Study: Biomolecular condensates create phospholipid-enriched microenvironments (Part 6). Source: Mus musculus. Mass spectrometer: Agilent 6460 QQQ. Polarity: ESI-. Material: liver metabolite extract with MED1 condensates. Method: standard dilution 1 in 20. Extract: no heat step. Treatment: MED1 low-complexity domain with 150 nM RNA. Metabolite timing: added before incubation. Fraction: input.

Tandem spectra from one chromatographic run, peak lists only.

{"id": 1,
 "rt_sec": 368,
 "MZ": [288.2900],
 "y": [999]}

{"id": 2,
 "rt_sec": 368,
 "MZ": [241.2000],
 "y": [999]}

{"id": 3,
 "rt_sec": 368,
 "MZ": [241.0000],
 "y": [999]}

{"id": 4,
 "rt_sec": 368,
 "MZ": [255.2000],
 "y": [999]}

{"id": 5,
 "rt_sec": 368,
 "MZ": [255.2000],
 "y": [999]}

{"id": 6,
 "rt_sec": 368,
 "MZ": [255.2000],
 "y": [999]}

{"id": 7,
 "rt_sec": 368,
 "MZ": [255.2000],
 "y": [999]}

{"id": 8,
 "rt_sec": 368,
 "MZ": [288.2900],
 "y": [999]}

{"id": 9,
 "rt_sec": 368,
 "MZ": [241.2000],
 "y": [999]}

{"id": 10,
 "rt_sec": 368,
 "MZ": [241.0000],
 "y": [999]}

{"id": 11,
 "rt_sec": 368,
 "MZ": [255.2000],
 "y": [999]}

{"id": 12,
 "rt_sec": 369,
 "MZ": [255.2000],
 "y": [999]}

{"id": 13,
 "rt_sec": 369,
 "MZ": [255.2000],
 "y": [999]}

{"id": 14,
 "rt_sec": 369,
 "MZ": [255.2000],
 "y": [999]}

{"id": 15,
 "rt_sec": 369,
 "MZ": [288.2900],
 "y": [999]}

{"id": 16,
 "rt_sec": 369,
 "MZ": [241.2000],
 "y": [999]}

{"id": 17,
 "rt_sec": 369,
 "MZ": [241.0000],
 "y": [999]}

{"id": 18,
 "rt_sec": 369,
 "MZ": [255.2000],
 "y": [999]}

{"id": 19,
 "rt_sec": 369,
 "MZ": [255.2000],
 "y": [999]}

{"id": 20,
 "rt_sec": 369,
 "MZ": [255.2000],
 "y": [999]}

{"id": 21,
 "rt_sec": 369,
 "MZ": [255.2000],
 "y": [999]}

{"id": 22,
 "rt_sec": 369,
 "MZ": [288.2900],
 "y": [999]}

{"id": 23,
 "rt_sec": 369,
 "MZ": [241.2000],
 "y": [999]}

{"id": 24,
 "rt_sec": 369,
 "MZ": [241.0000],
 "y": [999]}

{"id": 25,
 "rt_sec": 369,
 "MZ": [255.2000],
 "y": [999]}

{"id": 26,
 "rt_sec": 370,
 "MZ": [255.2000],
 "y": [999]}

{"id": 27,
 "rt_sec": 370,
 "MZ": [255.2000],
 "y": [999]}

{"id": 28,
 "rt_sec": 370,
 "MZ": [255.2000],
 "y": [999]}

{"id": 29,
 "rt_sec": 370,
 "MZ": [288.2900],
 "y": [999]}

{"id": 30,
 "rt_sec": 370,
 "MZ": [241.2000],
 "y": [999]}
